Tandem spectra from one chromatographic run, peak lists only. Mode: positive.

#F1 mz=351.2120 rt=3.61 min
85.0325; 144 / 96.0887; 150 / 99.0388; 123 / 119.0823; 103 / 121.0973; 134 / 133.0772; 150 / 139.1105; 123 / 144.0656; 78 / 167.0780; 88 / 177.0967; 221 / 177.1373; 142 / 183.0983; 95 / 189.1254; 85 / 191.1147; 110 / 211.1432; 101 / 214.0758; 92 / 230.1491; 142 / 235.0345; 113 / 235.1563; 124 / 261.0573; 111 / 281.1052; 100 / 294.1494; 82 / 307.1544; 80 / 327.1667; 98 / 333.2065; 87 / 335.1859; 128 / 349.1617; 217 / 349.2130; 999

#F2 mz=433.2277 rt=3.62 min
113.0548; 350 / 153.1272; 306 / 173.0685; 306 / 177.1120; 350 / 179.0679; 379 / 181.1303; 459 / 191.0682; 370 / 203.0730; 564 / 235.0983; 298 / 245.1353; 306 / 249.1198; 262 / 249.1476; 451 / 253.1786; 274 / 254.1161; 334 / 267.1494; 302 / 269.1722; 346 / 290.1720; 294 / 307.1669; 677 / 337.1169; 310 / 344.2021; 254 / 347.1667; 310 / 350.2013; 322 / 378.2570; 314 / 379.2181; 254 / 401.2740; 286 / 415.2240; 475 / 431.2143; 512 / 433.2213; 999

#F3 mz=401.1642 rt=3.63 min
97.0664; 235 / 120.0866; 264 / 130.0940; 284 / 133.0838; 235 / 167.0709; 999 / 167.1011; 255 / 171.0539; 232 / 177.0804; 219 / 203.1403; 242 / 207.0825; 229 / 217.0827; 493 / 238.0628; 222 / 245.1427; 245 / 247.1342; 245 / 260.0956; 374 / 262.0971; 271 / 269.0702; 222 / 279.1119; 329 / 285.0337; 264 / 299.1029; 238 / 304.0772; 238 / 307.1031; 329 / 309.1763; 287 / 315.0813; 271 / 318.1083; 229 / 319.0933; 348 / 383.1549; 667 / 399.2198; 238

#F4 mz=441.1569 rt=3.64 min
89.0680; 98 / 99.0372; 91 / 105.0683; 72 / 111.0753; 101 / 123.0818; 134 / 161.0205; 80 / 163.1109; 82 / 177.0561; 117 / 177.1112; 82 / 181.1223; 75 / 201.0957; 101 / 211.0906; 82 / 212.0823; 75 / 227.0599; 97 / 233.0813; 87 / 233.1117; 82 / 259.1260; 74 / 260.9921; 78 / 265.1030; 74 / 287.0582; 80 / 364.2445; 101 / 379.2199; 75 / 383.2318; 94 / 391.1299; 77 / 404.2037; 131 / 438.2799; 78 / 439.2276; 198 / 441.1523; 999

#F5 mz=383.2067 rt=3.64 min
92.0587; 167 / 102.0505; 268 / 120.0784; 150 / 123.0434; 452 / 143.1090; 144 / 157.0604; 147 / 165.0914; 179 / 167.0421; 147 / 167.1007; 150 / 191.1485; 184 / 193.1103; 213 / 199.0685; 167 / 207.0973; 155 / 231.1006; 132 / 253.1490; 360 / 260.1349; 132 / 277.1806; 138 / 290.1552; 147 / 307.1937; 187 / 309.1795; 161 / 325.1681; 164 / 329.1772; 322 / 354.1023; 150 / 364.1689; 135 / 367.2164; 138 / 381.2033; 717 / 381.2586; 259 / 383.2042; 999

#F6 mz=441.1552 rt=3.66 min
90.0593; 90 / 112.0918; 122 / 123.0862; 88 / 133.0938; 99 / 151.1153; 88 / 177.1198; 122 / 202.0923; 129 / 209.1607; 95 / 219.1441; 162 / 221.1257; 101 / 232.0281; 99 / 245.1936; 125 / 267.1467; 92 / 289.1489; 97 / 303.2055; 90 / 307.0947; 171 / 307.1249; 125 / 313.1051; 99 / 317.1577; 132 / 359.1845; 99 / 378.2276; 99 / 379.2265; 109 / 391.2737; 92 / 421.2500; 200 / 438.2762; 161 / 439.2343; 148 / 439.2642; 184 / 441.1603; 999

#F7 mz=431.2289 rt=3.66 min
89.0589; 999 / 90.0621; 566 / 95.0508; 398 / 95.0867; 377 / 103.0719; 398 / 125.0958; 461 / 133.0826; 622 / 149.0919; 398 / 153.0877; 398 / 157.0794; 419 / 177.1114; 860 / 178.1077; 461 / 195.0764; 503 / 207.0235; 384 / 221.0715; 426 / 227.1405; 489 / 232.1650; 412 / 237.0675; 398 / 272.2280; 412 / 287.0857; 412 / 293.2261; 384 / 328.1880; 398 / 377.2974; 440 / 393.2412; 384 / 395.1071; 426 / 395.2282; 503 / 403.1328; 391 / 414.2104; 377

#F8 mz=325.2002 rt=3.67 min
99.0781; 328 / 139.1105; 282 / 143.1092; 340 / 155.0815; 254 / 163.1091; 237 / 165.1244; 274 / 169.0792; 217 / 177.0542; 303 / 183.1027; 393 / 188.0786; 197 / 199.0609; 225 / 201.1282; 246 / 205.1289; 315 / 239.0972; 197 / 251.0857; 201 / 255.1463; 254 / 267.1240; 225 / 273.1912; 229 / 277.2158; 180 / 285.2604; 180 / 289.1792; 188 / 291.1561; 295 / 303.1074; 295 / 307.1981; 549 / 308.1369; 282 / 310.1624; 201 / 323.1840; 512 / 325.1997; 999

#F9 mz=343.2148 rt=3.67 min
95.0883; 210 / 104.0671; 190 / 125.0613; 143 / 126.1026; 182 / 133.1033; 179 / 143.1029; 428 / 148.1171; 196 / 149.0935; 190 / 163.0520; 204 / 163.0746; 999 / 164.0802; 165 / 183.0958; 255 / 185.1209; 227 / 191.0036; 154 / 221.1064; 277 / 224.1262; 143 / 266.1884; 154 / 273.1009; 210 / 274.1514; 140 / 289.1968; 148 / 289.2393; 154 / 291.1512; 190 / 307.1613; 327 / 315.2345; 151 / 323.2060; 235 / 325.1541; 171 / 325.1866; 210 / 326.2432; 213

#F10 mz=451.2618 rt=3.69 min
125.0964; 66 / 141.0917; 64 / 150.0744; 71 / 155.1228; 79 / 167.0688; 102 / 177.1081; 88 / 197.0430; 67 / 205.1042; 65 / 228.1310; 65 / 232.1323; 63 / 243.0487; 63 / 249.0726; 66 / 249.1155; 97 / 251.1256; 152 / 263.1758; 89 / 265.0988; 69 / 269.1655; 71 / 279.0642; 65 / 280.1018; 63 / 283.1761; 64 / 352.1803; 81 / 358.1885; 72 / 375.1372; 64 / 433.2702; 99 / 434.2624; 106 / 449.2027; 67 / 449.2438; 158 / 451.2636; 999

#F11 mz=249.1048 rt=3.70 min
97.0583; 383 / 98.0574; 285 / 165.0836; 246 / 171.0932; 228 / 175.0582; 205 / 179.0234; 514 / 184.1078; 354 / 191.0606; 280 / 220.0683; 331 / 231.1356; 999 / 233.1460; 205

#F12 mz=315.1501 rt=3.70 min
105.0314; 185 / 106.0327; 269 / 107.0450; 905 / 107.0786; 238 / 108.0517; 314 / 127.0418; 230 / 133.0708; 262 / 134.0614; 238 / 135.0804; 269 / 142.0997; 241 / 149.0559; 999 / 177.0884; 349 / 179.1079; 332 / 181.0570; 217 / 197.0375; 182 / 211.0728; 370 / 211.1493; 199 / 253.0979; 227 / 253.1334; 220 / 255.2182; 178 / 261.1765; 203 / 269.1227; 178 / 281.1743; 213 / 295.1806; 175 / 297.1559; 196 / 299.0759; 182 / 299.2552; 227 / 315.1534; 199

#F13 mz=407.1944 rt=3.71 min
95.0821; 414 / 104.0642; 421 / 118.9213; 483 / 123.0824; 414 / 161.0586; 333 / 163.0668; 449 / 189.0857; 326 / 193.1153; 544 / 193.1586; 306 / 203.1476; 387 / 211.1274; 462 / 225.0983; 367 / 251.1174; 999 / 252.1230; 326 / 268.1550; 353 / 274.1508; 530 / 277.1440; 360 / 285.0974; 605 / 291.1420; 387 / 293.1680; 408 / 307.0860; 414 / 331.0888; 333 / 333.1805; 428 / 349.2029; 353 / 389.2098; 442 / 394.0889; 333 / 405.2130; 632 / 405.2768; 333

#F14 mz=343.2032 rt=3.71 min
85.0557; 244 / 101.0603; 281 / 111.0804; 209 / 121.1054; 247 / 123.0789; 227 / 124.0623; 175 / 143.1177; 254 / 163.0718; 707 / 164.0829; 179 / 164.1198; 220 / 181.0108; 233 / 181.0500; 999 / 191.1097; 165 / 201.0384; 213 / 217.1331; 223 / 223.1393; 165 / 231.0161; 172 / 234.1577; 165 / 263.1862; 199 / 267.1119; 244 / 267.1373; 189 / 268.1577; 285 / 273.1770; 182 / 279.2325; 281 / 291.1033; 175 / 299.0976; 209 / 309.1134; 179 / 326.2312; 203

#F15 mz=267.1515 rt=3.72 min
149.1356; 141 / 165.0802; 86 / 167.0695; 88 / 167.1165; 132 / 169.1216; 84 / 171.0971; 119 / 173.0536; 101 / 185.0787; 113 / 185.1061; 62 / 196.1246; 91 / 201.0220; 146 / 207.1257; 135 / 208.1289; 102 / 223.0935; 117 / 223.1698; 99 / 233.0666; 84 / 233.1192; 51 / 233.1850; 88 / 243.0682; 68 / 248.1560; 134 / 249.0902; 70 / 249.1531; 102 / 251.2357; 137 / 257.0825; 143 / 265.1434; 95 / 267.1506; 999

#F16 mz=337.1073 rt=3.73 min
109.1043; 527 / 111.0844; 152 / 125.0988; 544 / 129.0963; 592 / 131.0424; 535 / 165.0925; 472 / 179.1158; 520 / 182.0927; 464 / 193.0932; 312 / 208.1392; 496 / 219.1353; 392 / 231.1039; 399 / 232.0907; 320 / 245.1654; 503 / 252.0080; 336 / 273.1650; 440 / 277.1289; 408 / 281.0450; 272 / 283.2143; 352 / 291.1475; 527 / 300.1602; 399 / 303.2378; 384 / 317.2304; 392 / 319.1145; 464 / 321.1718; 527 / 335.1464; 336 / 335.1855; 999 / 335.2128; 831

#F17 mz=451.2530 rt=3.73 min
90.0598; 208 / 133.0810; 244 / 161.1318; 253 / 166.0904; 253 / 178.0620; 345 / 181.0428; 247 / 190.0622; 208 / 211.1149; 199 / 215.1284; 800 / 216.1246; 220 / 235.1291; 184 / 237.0976; 312 / 243.1120; 184 / 247.1180; 196 / 261.1208; 211 / 267.1696; 256 / 273.1142; 178 / 283.1657; 184 / 329.0895; 247 / 391.2025; 339 / 408.2169; 199 / 431.2410; 211 / 432.1989; 193 / 432.2593; 196 / 434.2461; 178 / 435.2678; 657 / 440.7354; 241 / 449.2512; 999

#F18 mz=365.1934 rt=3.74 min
107.0819; 215 / 123.0323; 136 / 135.0926; 255 / 163.0394; 138 / 167.0587; 215 / 167.0898; 160 / 193.1640; 204 / 210.0859; 130 / 229.0589; 190 / 234.1378; 144 / 247.1556; 168 / 249.1482; 223 / 253.0632; 141 / 253.1461; 141 / 267.1484; 233 / 286.0728; 195 / 295.1826; 190 / 303.2027; 212 / 307.1645; 187 / 311.2336; 136 / 327.2241; 138 / 345.1804; 204 / 345.2277; 190 / 347.1770; 141 / 363.1983; 274 / 363.2207; 307 / 363.2806; 193 / 365.1886; 999

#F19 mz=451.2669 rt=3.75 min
101.0636; 61 / 104.0739; 72 / 125.0954; 61 / 133.0898; 61 / 137.0582; 60 / 155.1015; 63 / 177.1145; 69 / 183.1039; 72 / 193.1217; 76 / 232.1195; 62 / 245.1387; 67 / 259.1180; 62 / 277.1016; 82 / 287.1588; 63 / 291.1574; 66 / 303.1952; 63 / 307.1878; 66 / 335.1797; 92 / 392.2157; 85 / 394.2581; 82 / 398.0754; 67 / 417.2557; 89 / 431.2207; 87 / 432.2338; 92 / 433.2475; 85 / 435.2701; 81 / 449.2549; 389 / 451.2623; 999

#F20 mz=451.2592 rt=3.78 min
105.0669; 100 / 144.0716; 79 / 161.1262; 56 / 179.1427; 52 / 184.0391; 55 / 191.0937; 61 / 203.0637; 58 / 211.1329; 112 / 223.1226; 50 / 227.1315; 60 / 245.1405; 67 / 252.1328; 56 / 253.1378; 66 / 261.0708; 55 / 265.1393; 64 / 269.1393; 93 / 282.0877; 51 / 307.1784; 59 / 317.1637; 50 / 323.1880; 67 / 331.1217; 52 / 333.1632; 62 / 335.1829; 158 / 408.1223; 52 / 433.2487; 139 / 435.2379; 53 / 449.2400; 506 / 451.2651; 999

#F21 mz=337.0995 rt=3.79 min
113.0552; 95 / 120.0899; 100 / 153.0536; 143 / 160.1193; 114 / 189.1193; 96 / 195.0549; 89 / 195.1277; 175 / 195.1450; 98 / 222.0538; 98 / 222.0771; 106 / 225.1408; 95 / 237.0860; 125 / 244.1343; 141 / 245.1448; 110 / 251.1467; 93 / 273.1432; 168 / 279.1442; 162 / 293.1522; 137 / 293.1818; 123 / 301.1962; 181 / 303.2080; 102 / 317.1984; 160 / 318.2193; 91 / 319.1512; 141 / 321.1909; 218 / 321.2486; 95 / 335.1698; 999 / 337.0986; 937

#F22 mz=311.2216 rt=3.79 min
97.0600; 123 / 109.1035; 225 / 123.0848; 111 / 125.0947; 126 / 127.0939; 116 / 127.1092; 205 / 151.0374; 227 / 155.1060; 203 / 163.1161; 125 / 169.1154; 355 / 173.1254; 145 / 189.1160; 181 / 193.1595; 394 / 205.1616; 113 / 208.1460; 114 / 211.1695; 744 / 217.1415; 116 / 227.1763; 116 / 258.1781; 135 / 275.1816; 241 / 275.2068; 664 / 276.1987; 138 / 282.1451; 171 / 292.1890; 113 / 293.2148; 999 / 295.1917; 169 / 295.2434; 121 / 309.1592; 207

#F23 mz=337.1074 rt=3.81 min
109.0676; 82 / 163.1102; 47 / 177.1276; 27 / 180.1112; 55 / 194.1317; 57 / 205.1096; 45 / 213.1503; 51 / 219.1562; 51 / 222.0759; 44 / 230.1472; 65 / 246.1571; 46 / 249.1064; 26 / 251.1221; 48 / 257.1879; 67 / 275.1913; 40 / 285.1467; 37 / 285.1725; 37 / 290.1751; 59 / 314.1543; 75 / 317.2171; 104 / 318.1497; 34 / 319.1972; 40 / 321.1736; 67 / 331.2180; 45 / 335.1366; 57 / 335.1801; 371 / 335.2307; 113 / 337.1028; 999

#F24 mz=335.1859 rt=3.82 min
109.0943; 569 / 122.0580; 834 / 137.0552; 632 / 145.0884; 822 / 149.0651; 834 / 167.0652; 518 / 181.0845; 961 / 187.0923; 885 / 199.0954; 683 / 203.0249; 556 / 214.1146; 518 / 215.1094; 834 / 217.1335; 607 / 239.1440; 999 / 249.1438; 973 / 253.1898; 809 / 271.2227; 683 / 274.2207; 733 / 278.1251; 518 / 292.8250; 506 / 297.1809; 910 / 299.2095; 721 / 307.1346; 759 / 318.2036; 619 / 319.1867; 607 / 333.1430; 670 / 333.1882; 923 / 333.2490; 455

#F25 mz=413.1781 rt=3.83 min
98.0957; 93 / 101.0708; 93 / 105.0686; 128 / 106.0448; 128 / 107.0818; 97 / 108.0910; 86 / 111.0413; 100 / 151.0976; 89 / 153.0997; 101 / 157.0607; 100 / 166.0890; 111 / 171.1122; 93 / 175.1440; 79 / 181.1190; 93 / 189.0835; 102 / 194.0960; 118 / 213.1332; 85 / 219.1716; 94 / 227.1753; 85 / 234.0672; 81 / 258.1649; 92 / 271.1592; 116 / 279.2007; 97 / 309.0715; 81 / 323.1150; 94 / 375.2441; 89 / 393.2251; 134 / 413.1812; 999

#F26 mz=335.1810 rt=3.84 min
109.0621; 537 / 114.0940; 354 / 127.0739; 341 / 137.0565; 720 / 137.0872; 297 / 138.0598; 404 / 149.0571; 335 / 160.0942; 316 / 161.0620; 424 / 166.0770; 348 / 166.0959; 424 / 170.1268; 373 / 173.0893; 468 / 174.0740; 512 / 216.1190; 291 / 232.1650; 512 / 245.0204; 329 / 254.1393; 316 / 258.0839; 455 / 277.1059; 367 / 277.1372; 303 / 315.1656; 316 / 317.1754; 322 / 318.2046; 525 / 319.1223; 443 / 319.1656; 411 / 333.1642; 999 / 333.2000; 341

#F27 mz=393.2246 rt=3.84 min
95.0506; 369 / 107.0743; 369 / 121.0626; 566 / 125.0982; 388 / 133.1038; 407 / 155.0902; 356 / 166.1251; 369 / 175.0995; 642 / 181.1166; 369 / 183.0919; 350 / 184.0615; 458 / 194.1091; 464 / 203.1544; 540 / 205.1239; 445 / 209.1585; 471 / 252.1038; 540 / 291.1740; 388 / 331.2131; 407 / 335.1512; 458 / 347.1910; 642 / 363.1412; 509 / 373.1731; 413 / 374.1654; 420 / 375.2235; 585 / 376.2392; 401 / 377.2356; 502 / 378.2029; 388 / 391.2395; 999

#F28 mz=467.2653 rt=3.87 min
109.0771; 167 / 140.0664; 129 / 147.0820; 151 / 165.0938; 169 / 167.0763; 147 / 177.1025; 133 / 195.1426; 139 / 209.0772; 175 / 213.0760; 129 / 246.2370; 135 / 247.1473; 143 / 250.1096; 151 / 251.1243; 169 / 265.1331; 131 / 267.1395; 131 / 276.2042; 147 / 293.1349; 253 / 326.2285; 127 / 367.0697; 131 / 367.1374; 127 / 389.1691; 131 / 393.1883; 147 / 447.3043; 145 / 448.2065; 129 / 449.2462; 175 / 465.2005; 165 / 465.2440; 999 / 465.2812; 467

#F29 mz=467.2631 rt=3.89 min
101.0561; 67 / 119.0845; 57 / 121.0651; 72 / 143.1069; 60 / 155.0479; 79 / 159.1197; 57 / 163.1118; 131 / 165.0924; 85 / 172.1030; 59 / 229.1501; 66 / 237.1108; 78 / 237.1406; 57 / 251.1184; 67 / 252.1230; 96 / 265.1469; 68 / 267.1262; 64 / 269.1642; 72 / 275.1996; 65 / 283.1349; 57 / 293.2201; 74 / 320.1819; 80 / 351.1677; 62 / 362.2009; 58 / 368.2948; 96 / 449.2580; 76 / 451.3026; 99 / 465.2461; 520 / 467.2671; 999

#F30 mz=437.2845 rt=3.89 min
127.0351; 35 / 165.0852; 52 / 173.0784; 46 / 175.0066; 33 / 177.1187; 64 / 178.1231; 43 / 183.1007; 39 / 207.1071; 40 / 207.1285; 38 / 236.0981; 33 / 236.1379; 35 / 239.1246; 38 / 250.1417; 34 / 260.1625; 40 / 265.1248; 35 / 267.1680; 50 / 271.0787; 35 / 275.1490; 39 / 279.1205; 60 / 317.1753; 38 / 321.1107; 36 / 331.1155; 101 / 377.2163; 45 / 417.2499; 54 / 418.2537; 35 / 435.2286; 245 / 435.2654; 228 / 437.2826; 999

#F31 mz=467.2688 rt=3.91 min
109.0952; 85 / 111.0421; 99 / 133.0831; 72 / 139.0511; 212 / 155.0741; 70 / 163.0696; 90 / 175.0353; 78 / 177.1149; 196 / 189.0724; 78 / 193.1237; 98 / 199.0981; 84 / 221.1460; 72 / 234.1225; 73 / 240.1061; 71 / 253.1188; 79 / 281.1294; 100 / 345.2420; 96 / 349.2260; 94 / 351.1826; 137 / 367.1952; 80 / 373.2111; 83 / 399.1850; 72 / 423.2422; 72 / 447.1322; 84 / 447.2719; 100 / 449.2519; 150 / 465.2575; 580 / 467.2714; 999

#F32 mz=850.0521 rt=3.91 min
131.0807; 48 / 133.0822; 52 / 175.1147; 50 / 184.0719; 65 / 203.1039; 53 / 206.1277; 48 / 207.0747; 52 / 214.1338; 48 / 232.9279; 56 / 237.1594; 75 / 239.1792; 48 / 252.1751; 54 / 253.1565; 61 / 257.1364; 48 / 290.1847; 46 / 299.9203; 50 / 313.2207; 57 / 319.9409; 63 / 359.9636; 52 / 361.1973; 90 / 463.2359; 52 / 479.1768; 46 / 675.9825; 66 / 682.4333; 47 / 808.0070; 999 / 808.9868; 125 / 809.0326; 171 / 850.0579; 306

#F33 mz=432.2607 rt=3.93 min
87.0444; 461 / 93.0692; 443 / 99.0468; 443 / 119.0899; 449 / 125.0960; 550 / 153.0920; 386 / 170.1244; 468 / 171.0964; 430 / 177.1151; 512 / 179.0028; 455 / 181.0472; 582 / 184.0804; 557 / 187.0976; 392 / 203.1504; 379 / 227.1253; 885 / 245.1024; 392 / 245.1416; 474 / 246.1939; 430 / 249.1252; 569 / 251.0674; 398 / 264.1320; 424 / 293.1760; 411 / 329.1074; 506 / 349.1923; 417 / 385.2604; 367 / 397.2497; 557 / 414.2556; 993 / 415.2494; 999

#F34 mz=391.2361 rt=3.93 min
105.0698; 517 / 107.0791; 483 / 125.0912; 559 / 127.0730; 576 / 149.0233; 533 / 158.0934; 508 / 163.0648; 559 / 165.1110; 533 / 171.1070; 533 / 184.0675; 458 / 189.1080; 610 / 196.1316; 517 / 203.1388; 584 / 204.1223; 787 / 206.0760; 466 / 227.1217; 559 / 232.1358; 508 / 245.1300; 576 / 246.1684; 695 / 253.1382; 491 / 253.1685; 466 / 277.1346; 593 / 283.1471; 458 / 299.1272; 458 / 316.1901; 559 / 372.2164; 584 / 373.2127; 999 / 389.1801; 669

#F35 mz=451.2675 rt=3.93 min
91.0734; 80 / 139.0486; 74 / 146.0906; 93 / 161.0573; 116 / 167.1098; 70 / 201.1259; 84 / 203.1416; 92 / 205.1144; 95 / 209.1281; 90 / 227.1600; 87 / 244.1574; 64 / 255.1789; 80 / 261.1229; 72 / 267.1662; 78 / 293.1428; 81 / 327.2039; 75 / 335.1873; 139 / 341.1336; 66 / 349.1793; 79 / 351.1711; 104 / 357.1022; 77 / 365.2239; 80 / 432.2455; 84 / 433.2758; 73 / 440.2618; 81 / 449.1707; 82 / 449.2517; 340 / 451.2614; 999

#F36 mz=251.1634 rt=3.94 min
153.0981; 922 / 164.1219; 410 / 195.1445; 282 / 209.1317; 845 / 215.1369; 410 / 233.1532; 999 / 249.1441; 717

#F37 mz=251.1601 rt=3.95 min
99.0831; 142 / 119.0805; 59 / 135.0863; 155 / 151.1098; 181 / 161.0903; 29 / 165.0973; 136 / 169.1043; 104 / 187.1207; 77 / 189.2238; 79 / 191.0329; 120 / 191.0658; 116 / 205.1054; 90 / 233.1647; 120 / 235.1699; 116 / 251.1589; 999

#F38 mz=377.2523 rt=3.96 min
125.1024; 160 / 127.1156; 149 / 137.0553; 206 / 143.1047; 163 / 147.0873; 201 / 149.0651; 285 / 159.1240; 157 / 167.0742; 217 / 173.1010; 155 / 175.0812; 174 / 188.1008; 187 / 211.1889; 244 / 217.1201; 166 / 217.1454; 999 / 261.1645; 155 / 265.1769; 228 / 267.2054; 225 / 280.1007; 176 / 285.2324; 193 / 289.0694; 163 / 296.1008; 198 / 301.1765; 171 / 341.2445; 147 / 352.1407; 149 / 359.2483; 472 / 361.2477; 168 / 375.2140; 215 / 375.2414; 174

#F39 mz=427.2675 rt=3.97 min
89.0604; 54 / 93.0749; 54 / 97.0666; 58 / 97.0997; 77 / 107.0803; 54 / 111.0787; 84 / 117.0632; 52 / 129.0850; 51 / 155.1045; 52 / 157.1193; 45 / 158.1084; 81 / 174.0749; 98 / 185.0318; 48 / 190.0994; 79 / 213.1084; 59 / 217.0733; 59 / 223.1038; 44 / 228.0591; 54 / 229.1470; 50 / 233.1660; 48 / 279.1878; 45 / 284.0962; 56 / 293.1764; 49 / 394.2519; 56 / 424.2922; 54 / 425.1969; 59 / 425.2504; 128 / 427.2711; 999

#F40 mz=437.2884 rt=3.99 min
101.0592; 50 / 109.0605; 65 / 126.1000; 77 / 131.0682; 62 / 139.0453; 50 / 141.0869; 60 / 151.0749; 78 / 162.0584; 52 / 184.0783; 68 / 217.1642; 82 / 224.0163; 69 / 249.0241; 84 / 251.1801; 59 / 256.2339; 101 / 275.1290; 64 / 289.1520; 65 / 293.2087; 57 / 301.3001; 56 / 321.1569; 63 / 334.1220; 71 / 368.1424; 57 / 377.2098; 55 / 417.2007; 53 / 435.1707; 89 / 435.1968; 80 / 435.2391; 208 / 435.2780; 225 / 437.2854; 999

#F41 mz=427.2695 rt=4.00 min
99.0493; 462 / 107.0847; 412 / 126.1002; 356 / 149.0958; 400 / 165.0885; 350 / 167.0683; 369 / 178.0577; 487 / 179.0642; 624 / 181.0466; 843 / 183.0615; 612 / 188.0604; 518 / 192.0760; 587 / 193.1201; 562 / 203.1027; 468 / 206.0887; 506 / 209.0757; 475 / 232.1347; 375 / 239.0927; 362 / 264.1594; 493 / 275.2012; 369 / 324.1313; 362 / 335.2172; 437 / 365.1994; 537 / 383.1655; 381 / 391.2674; 350 / 408.1547; 468 / 410.2859; 369 / 425.2506; 999

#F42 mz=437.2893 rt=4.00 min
91.0459; 134 / 95.0886; 145 / 105.0712; 147 / 111.0395; 247 / 121.0979; 141 / 153.0927; 126 / 173.1421; 164 / 177.0857; 119 / 187.1065; 126 / 231.1315; 138 / 235.1313; 153 / 244.1636; 151 / 249.0675; 181 / 252.1288; 155 / 286.1792; 132 / 293.1363; 147 / 295.1410; 128 / 309.1698; 126 / 313.1656; 119 / 338.1852; 121 / 353.2258; 138 / 358.1140; 121 / 402.1794; 126 / 417.2553; 166 / 419.2768; 170 / 435.1418; 190 / 435.2369; 584 / 435.2652; 999

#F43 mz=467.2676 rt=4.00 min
85.0318; 110 / 133.0834; 103 / 137.0637; 110 / 139.0486; 113 / 151.1116; 96 / 167.0671; 92 / 184.0716; 92 / 210.0817; 103 / 215.0975; 234 / 230.1374; 111 / 233.1059; 92 / 241.1769; 100 / 244.0643; 101 / 245.1423; 101 / 251.1268; 237 / 265.1459; 93 / 287.1197; 114 / 339.1650; 105 / 349.1650; 119 / 367.1912; 121 / 409.2099; 92 / 431.2420; 116 / 432.2128; 110 / 447.2352; 119 / 450.2710; 134 / 464.2492; 128 / 465.2523; 415 / 467.2611; 999

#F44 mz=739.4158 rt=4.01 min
91.0451; 83 / 93.0620; 112 / 163.0482; 97 / 171.1200; 87 / 179.1088; 69 / 181.0897; 79 / 183.0640; 69 / 208.1402; 73 / 212.2108; 224 / 219.1615; 98 / 225.1611; 68 / 279.2068; 74 / 315.2349; 112 / 315.2691; 188 / 324.1375; 73 / 337.2478; 145 / 339.1510; 69 / 358.0116; 69 / 376.2020; 83 / 428.2642; 79 / 451.2792; 95 / 469.2885; 128 / 498.3021; 95 / 553.3679; 104 / 683.4241; 69 / 684.3889; 78 / 737.4226; 143 / 739.4214; 999

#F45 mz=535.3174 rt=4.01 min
134.0913; 427 / 147.1070; 400 / 199.1066; 524 / 207.1479; 524 / 219.1029; 634 / 229.1448; 434 / 231.0342; 393 / 233.0771; 510 / 251.1281; 579 / 253.1359; 489 / 263.0723; 448 / 265.1547; 475 / 283.1750; 427 / 293.1754; 386 / 299.0511; 386 / 309.1224; 496 / 328.2629; 379 / 376.2200; 386 / 392.1973; 386 / 464.3920; 393 / 479.3280; 668 / 483.3613; 606 / 489.1849; 468 / 499.3320; 530 / 518.3470; 372 / 533.1461; 524 / 533.2905; 999 / 533.3347; 675

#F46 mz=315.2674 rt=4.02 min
149.0643; 21 / 212.2025; 999 / 213.2032; 110 / 214.2076; 11 / 313.1682; 10 / 315.2677; 233

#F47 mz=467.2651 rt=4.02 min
108.0369; 196 / 133.0869; 183 / 161.0576; 188 / 170.0874; 180 / 207.1017; 220 / 229.1207; 180 / 229.1571; 271 / 246.1489; 183 / 251.1308; 999 / 252.1389; 201 / 261.1846; 177 / 269.1759; 223 / 287.1888; 183 / 292.1730; 226 / 293.1438; 228 / 293.1772; 201 / 295.1496; 167 / 309.1635; 363 / 323.1451; 183 / 345.1891; 201 / 367.2043; 204 / 409.1143; 180 / 431.2456; 188 / 437.6646; 193 / 447.2619; 196 / 449.2723; 446 / 450.2824; 177 / 465.2686; 934

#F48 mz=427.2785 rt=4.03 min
99.0464; 555 / 99.0803; 666 / 113.0474; 727 / 140.0806; 565 / 147.1143; 646 / 159.1189; 646 / 162.0708; 646 / 166.0943; 696 / 168.1076; 818 / 181.1252; 595 / 183.0695; 686 / 183.1050; 999 / 192.0816; 656 / 208.0517; 666 / 209.1631; 676 / 210.0838; 696 / 227.1768; 555 / 240.1941; 646 / 241.0710; 656 / 277.0798; 616 / 278.1038; 929 / 296.1598; 666 / 309.2104; 989 / 333.2425; 585 / 351.2167; 818 / 360.2432; 787 / 383.1114; 565 / 409.2808; 606

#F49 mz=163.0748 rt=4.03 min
105.0327; 249 / 105.3506; 21 / 163.0766; 999

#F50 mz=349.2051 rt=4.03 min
109.0998; 630 / 153.1223; 521 / 164.0508; 456 / 167.1026; 814 / 169.1193; 662 / 175.1102; 424 / 189.1295; 999 / 202.1021; 478 / 209.1196; 554 / 211.1288; 597 / 237.1218; 532 / 241.1215; 597 / 249.1128; 630 / 269.1904; 500 / 289.1101; 532 / 291.1898; 478 / 293.2059; 478 / 302.1192; 619 / 307.1271; 565 / 312.2026; 880 / 315.1934; 521 / 329.2131; 467 / 331.1863; 521 / 333.2036; 630 / 333.2415; 587 / 340.1502; 858 / 347.0818; 489 / 347.1752; 793

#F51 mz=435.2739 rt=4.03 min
105.0701; 194 / 124.0857; 230 / 137.0571; 182 / 148.1177; 191 / 149.0574; 170 / 149.0940; 221 / 163.0676; 356 / 178.0657; 173 / 183.1124; 197 / 191.1176; 212 / 196.1478; 284 / 211.1273; 233 / 215.1414; 194 / 243.0519; 164 / 248.1418; 176 / 253.1830; 209 / 261.1065; 179 / 263.1586; 254 / 275.1192; 164 / 279.1205; 305 / 312.2267; 209 / 332.1149; 200 / 363.2260; 194 / 391.2521; 159 / 401.2569; 272 / 417.2394; 281 / 420.2733; 167 / 433.2443; 999

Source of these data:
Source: Homo sapiens
Mass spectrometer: maXis
Preparation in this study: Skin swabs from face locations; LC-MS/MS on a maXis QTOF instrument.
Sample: time: day 1, 4 hours after first use; material: facial skin swab; treatment: Colgate facial cleanser
Data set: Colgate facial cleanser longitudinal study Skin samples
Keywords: Facial cleanser, skin, temporal
